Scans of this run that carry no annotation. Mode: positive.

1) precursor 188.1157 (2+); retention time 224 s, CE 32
strong (>30%): 86.0959 101.0711 102.0738 132.1020 173.9932
medium (5-30%): 81.9448 142.1219 143.1253 155.9849 160.9853

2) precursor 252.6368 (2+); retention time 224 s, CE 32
strong (>30%): 84.9595 110.0722 120.0810 129.1028 156.0783 208.9834 235.1179 237.9117 238.9904
medium (5-30%): 86.3737

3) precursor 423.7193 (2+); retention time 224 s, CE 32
strong (>30%): 70.0652 110.0718 129.1020 423.7204
medium (5-30%): 84.0446 84.0809 102.0546 216.0979 367.1770 414.7169

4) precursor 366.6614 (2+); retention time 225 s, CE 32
strong (>30%): 84.0444 88.0394 102.0550 130.0503 147.0768 200.1396
medium (5-30%): 86.0965 228.1355 244.0916 251.1288

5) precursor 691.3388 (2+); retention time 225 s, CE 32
strong (>30%): 691.3401
medium (5-30%): 110.0714 129.1022 218.1496 634.7977 635.2959 646.8114 682.3335
weak (<5%): 216.0988 682.8228

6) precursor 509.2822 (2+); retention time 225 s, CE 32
strong (>30%): 129.1023 509.2831
medium (5-30%): 84.0808 186.1239 240.1341 371.2283 500.2776 500.7773 548.2664 647.3372

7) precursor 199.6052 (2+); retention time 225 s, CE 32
strong (>30%): 70.0653 74.0965 84.0442 86.0965 163.0866 168.9747 181.0964 183.9122 184.9688 247.1206

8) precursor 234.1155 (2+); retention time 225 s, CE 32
strong (>30%): 85.0285 86.0318 87.0329 175.0860
medium (5-30%): 60.0810 174.0844
weak (<5%): 61.0843 71.0495 144.1025 146.1072

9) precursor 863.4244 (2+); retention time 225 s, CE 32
strong (>30%): 756.3630 863.4192
medium (5-30%): 129.1025 187.1442 262.1400 333.1774 756.8539 757.3462
weak (<5%): 147.1129 216.0971

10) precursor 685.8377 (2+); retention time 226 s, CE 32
strong (>30%): 110.0713 685.8358
medium (5-30%): 130.0500 147.0765 195.0877 218.1118 612.7679 922.3443
weak (<5%): 187.1453 369.7173

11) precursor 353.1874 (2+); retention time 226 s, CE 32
strong (>30%): 130.0657 132.0813 274.1183 276.1667 295.6738 353.1866 404.2614
medium (5-30%): 88.0393 143.0458 159.0920

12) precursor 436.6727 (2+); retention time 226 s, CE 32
strong (>30%): 70.0652 84.0443 101.0711 163.0713 227.0645 260.1256 355.1260
medium (5-30%): 157.0972 181.0611 185.0914

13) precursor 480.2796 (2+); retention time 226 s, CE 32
strong (>30%): 129.1024 480.2804
medium (5-30%): 84.0808 186.1239 240.1345 371.2293 471.2769 490.2617 589.3325 702.4191

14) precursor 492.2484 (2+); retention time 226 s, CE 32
strong (>30%): 70.0653 187.1444 584.5994
medium (5-30%): 101.0709 110.0715 129.1023 215.1387 438.7043 438.9493 584.9288

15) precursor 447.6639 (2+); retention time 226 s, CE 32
strong (>30%): 70.0652 84.0445 101.0709 181.0620 185.0540 227.0670 282.1068 355.1235 369.1393 540.2021

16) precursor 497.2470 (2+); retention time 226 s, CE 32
strong (>30%): 84.0446 86.0966 101.0708 110.0715 130.0496 147.0768 268.1406 488.7376 497.2469
medium (5-30%): 424.2092

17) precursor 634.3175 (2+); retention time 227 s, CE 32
strong (>30%): 634.3181
medium (5-30%): 102.0549 110.0717 129.1025 130.0501 147.0768 195.0849 234.1086 419.2255 556.2852

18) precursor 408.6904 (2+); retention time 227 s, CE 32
strong (>30%): 84.0809 129.1024 243.0977 271.0920 408.6918
medium (5-30%): 84.0448 102.0551 240.1338 262.1396 328.1149

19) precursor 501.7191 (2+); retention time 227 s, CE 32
strong (>30%): 70.0653 110.0718 129.1018 187.1444 597.2409 597.5782
medium (5-30%): 84.0805 86.0965 101.0711 501.7183

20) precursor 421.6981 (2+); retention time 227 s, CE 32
strong (>30%): 74.0600 84.0811 106.0501 120.0814 129.1025 140.0690 203.1026 231.0999 612.2961
medium (5-30%): 84.0445

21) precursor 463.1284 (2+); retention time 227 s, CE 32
strong (>30%): 70.0652 86.0963 129.1019 232.1540
medium (5-30%): 84.0446 84.0807 85.0284 110.0713 201.1221 408.1175

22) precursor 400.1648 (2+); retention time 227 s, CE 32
strong (>30%): 70.0652 84.0443 110.0718 181.0614
medium (5-30%): 72.0807 101.4563 268.1013 320.0478 455.0823 488.2178

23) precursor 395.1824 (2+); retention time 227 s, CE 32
strong (>30%): 60.0447 70.0653 84.0445 84.0810 101.0710 110.0713 129.1025 187.1443
medium (5-30%): 86.0966 88.0397

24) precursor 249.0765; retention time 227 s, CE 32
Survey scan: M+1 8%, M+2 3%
strong (>30%): 249.0765
weak (<5%): 203.0907 231.0662

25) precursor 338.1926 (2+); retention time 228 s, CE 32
strong (>30%): 281.6512 338.1925
medium (5-30%): 70.0652 74.0601 120.0651 272.6470 282.1514 292.1246 295.0732 329.1883

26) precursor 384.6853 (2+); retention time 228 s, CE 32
strong (>30%): 70.0658 84.0447 110.0725 130.0501 137.0602 147.0756 152.0822 213.1229 215.5735 302.7780

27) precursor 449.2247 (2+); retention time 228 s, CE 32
strong (>30%): 72.0808 110.0712 217.0644
medium (5-30%): 84.0445 116.0709 136.0752 159.0766 233.0598 289.0315 431.1045

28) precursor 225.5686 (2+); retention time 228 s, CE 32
strong (>30%): 207.0327 209.0325 210.9370 228.0420 229.0067
medium (5-30%): 181.9155 191.0714 208.0332 211.0057 230.0036

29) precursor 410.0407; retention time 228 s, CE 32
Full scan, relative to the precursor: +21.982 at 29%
strong (>30%): 84.0448 84.0806 110.0713 129.1019 217.0631 274.0424 292.0483 320.0460 322.9105 364.0363

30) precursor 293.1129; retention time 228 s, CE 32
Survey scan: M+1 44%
strong (>30%): 136.0759 165.0548 248.0920 293.1161
medium (5-30%): 119.0490 123.0444 130.0497 147.0457 174.9733 247.1083

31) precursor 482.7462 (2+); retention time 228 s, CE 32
strong (>30%): 84.0444 84.0809 105.0660 110.0715 129.1022 130.0502 136.0757 147.0763 482.7467
medium (5-30%): 571.9407

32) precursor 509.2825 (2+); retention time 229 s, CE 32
strong (>30%): 84.0807 110.0714 129.1027
medium (5-30%): 72.0815 84.0446 86.0964 96.4302 136.0759 261.4231 281.4801

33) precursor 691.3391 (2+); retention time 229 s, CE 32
strong (>30%): 691.3417
medium (5-30%): 110.0719 129.1026 634.7922 635.3000 682.3069 682.8199
weak (<5%): 218.1506 586.2780 646.8289

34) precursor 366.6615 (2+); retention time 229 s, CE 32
strong (>30%): 140.0682
medium (5-30%): 84.0445 86.0964 88.0394 102.0549 130.0507 138.0551 147.0764 168.0653 200.1407

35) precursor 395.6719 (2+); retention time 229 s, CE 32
strong (>30%): 76.0394 84.0447 88.0395 110.0715 136.0760 166.0614 191.0669 234.1242 251.1509 358.1548

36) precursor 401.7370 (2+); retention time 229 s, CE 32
strong (>30%): 84.0808 129.1024 204.1344 392.7316
medium (5-30%): 240.1342 315.1663 333.1766 393.2324 401.7371 545.3304

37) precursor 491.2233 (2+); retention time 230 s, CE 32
strong (>30%): 70.0653 110.0715 187.1444 491.2213
medium (5-30%): 84.0811 86.0969 129.1028 223.1553 251.1501 584.5955

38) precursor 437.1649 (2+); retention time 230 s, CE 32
strong (>30%): 70.0653 227.0666 260.1257
medium (5-30%): 76.0391 84.0445 101.0709 163.0717 181.0606 244.0927 355.1235

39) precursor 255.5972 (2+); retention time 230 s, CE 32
strong (>30%): 72.0808 105.9784 129.1025 174.0205 192.0547 211.0839 237.9652 257.1613 272.0439
medium (5-30%): 240.1342

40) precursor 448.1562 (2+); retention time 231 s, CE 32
strong (>30%): 70.0653 110.0714
medium (5-30%): 72.0809 74.0603 84.0447 101.0706 136.0745 237.1254 508.2432 508.5737

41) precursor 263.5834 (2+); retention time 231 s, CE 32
strong (>30%): 72.0809 231.0661
medium (5-30%): 84.0440 118.0862 232.0667 245.0814 248.9697 311.0807 312.0653 337.0944

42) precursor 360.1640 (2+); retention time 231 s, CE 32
strong (>30%): 187.1076 505.2266
medium (5-30%): 70.0654 72.0807 84.0447 88.0396 102.0559 127.0872 130.0509 148.0621

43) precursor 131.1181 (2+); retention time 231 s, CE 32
strong (>30%): 84.9597 86.0964 131.1180
medium (5-30%): 54.9474 70.9421 88.0757 88.9526 99.9351 102.9684 117.9459

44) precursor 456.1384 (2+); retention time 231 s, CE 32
strong (>30%): 456.1346
medium (5-30%): 70.0646 84.0443 101.0702 110.0708 129.1018 334.5952 343.1061 347.1559 427.6294

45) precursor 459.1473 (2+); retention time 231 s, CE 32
strong (>30%): 110.0709 369.1356 459.1415
medium (5-30%): 70.0653 84.0443 84.0799 86.0967 129.1019 549.1516 895.2914

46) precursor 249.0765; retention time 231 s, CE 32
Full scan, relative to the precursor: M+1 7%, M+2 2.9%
strong (>30%): 249.0765
weak (<5%): 62.2656 134.0351 231.0662

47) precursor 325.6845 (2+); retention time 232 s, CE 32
strong (>30%): 70.0653 110.0715 187.1080
medium (5-30%): 86.0965 150.0664 194.1034 325.6848 367.2089 395.2040
weak (<5%): 464.2608

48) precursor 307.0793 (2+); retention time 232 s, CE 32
strong (>30%): 136.0619 152.0569
medium (5-30%): 97.0285 348.0703
weak (<5%): 135.0299 137.0642 152.0788 153.0620

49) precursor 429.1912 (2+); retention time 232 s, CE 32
strong (>30%): 86.0966 110.0716 185.0562 429.1914
medium (5-30%): 88.0394 203.0662 314.1648 349.6486 371.6798 627.3222

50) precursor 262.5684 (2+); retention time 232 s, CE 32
strong (>30%): 84.0446 216.1236 262.5687 326.0654
medium (5-30%): 70.0654 141.0665 229.0495 231.0647 248.5698 356.0760

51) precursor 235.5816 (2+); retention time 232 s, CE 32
strong (>30%): 136.0755 178.0714 187.0744 190.5660 199.5713 220.9776 221.9783 226.5794 235.5829
medium (5-30%): 72.0812

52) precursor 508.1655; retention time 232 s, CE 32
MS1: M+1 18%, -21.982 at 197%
strong (>30%): 225.0848 508.1650
medium (5-30%): 128.0319 234.0854 251.0653 294.1065 306.0699 340.1139 393.1012 411.1125

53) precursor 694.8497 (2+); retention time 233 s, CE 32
strong (>30%): 129.1021 595.2578 625.2739 694.8476
medium (5-30%): 110.0721 231.0731 368.1316 481.2155 596.2747 607.2549

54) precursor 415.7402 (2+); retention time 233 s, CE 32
strong (>30%): 136.0620 137.0646 268.1047 269.1063
medium (5-30%): 72.0813 75.0442 129.1030 201.1234 270.1108 283.1240

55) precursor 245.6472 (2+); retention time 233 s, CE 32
strong (>30%): 56.0498 74.0601 84.0445 84.0808 129.1024 240.1343
medium (5-30%): 86.0965 260.1971 371.2287 389.2395

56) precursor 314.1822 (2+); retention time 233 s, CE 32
strong (>30%): 152.0569 305.1764
medium (5-30%): 70.0651 86.0964 97.0286 248.6351 300.0627 305.6782 314.1820 427.7265

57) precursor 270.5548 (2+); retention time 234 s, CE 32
strong (>30%): 70.0653 84.0445 141.0659 169.0607 270.5551 342.0367
medium (5-30%): 116.0710 253.0501 255.5504 287.0316

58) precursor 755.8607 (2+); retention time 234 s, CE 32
strong (>30%): 755.8640
medium (5-30%): 110.0715 129.1023 244.1297 646.7966 703.3419 746.8616
weak (<5%): 347.2289 635.2416 703.8348

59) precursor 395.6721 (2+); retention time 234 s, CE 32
strong (>30%): 70.0653 76.0394 86.0964 110.0715 145.0610 191.0663 251.1506
medium (5-30%): 84.0445 166.0612 234.1246

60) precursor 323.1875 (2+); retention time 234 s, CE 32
strong (>30%): 60.0445 84.0447 84.0808 110.0716 129.1026 323.1866
medium (5-30%): 70.0656 86.0963 218.8695 266.6476

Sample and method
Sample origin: Homo sapiens
Acquired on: Thermo Q Exactive HF-X Orbitrap
Material: seminal plasma
Birth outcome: Live birth
Clinical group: normal semen quality
Run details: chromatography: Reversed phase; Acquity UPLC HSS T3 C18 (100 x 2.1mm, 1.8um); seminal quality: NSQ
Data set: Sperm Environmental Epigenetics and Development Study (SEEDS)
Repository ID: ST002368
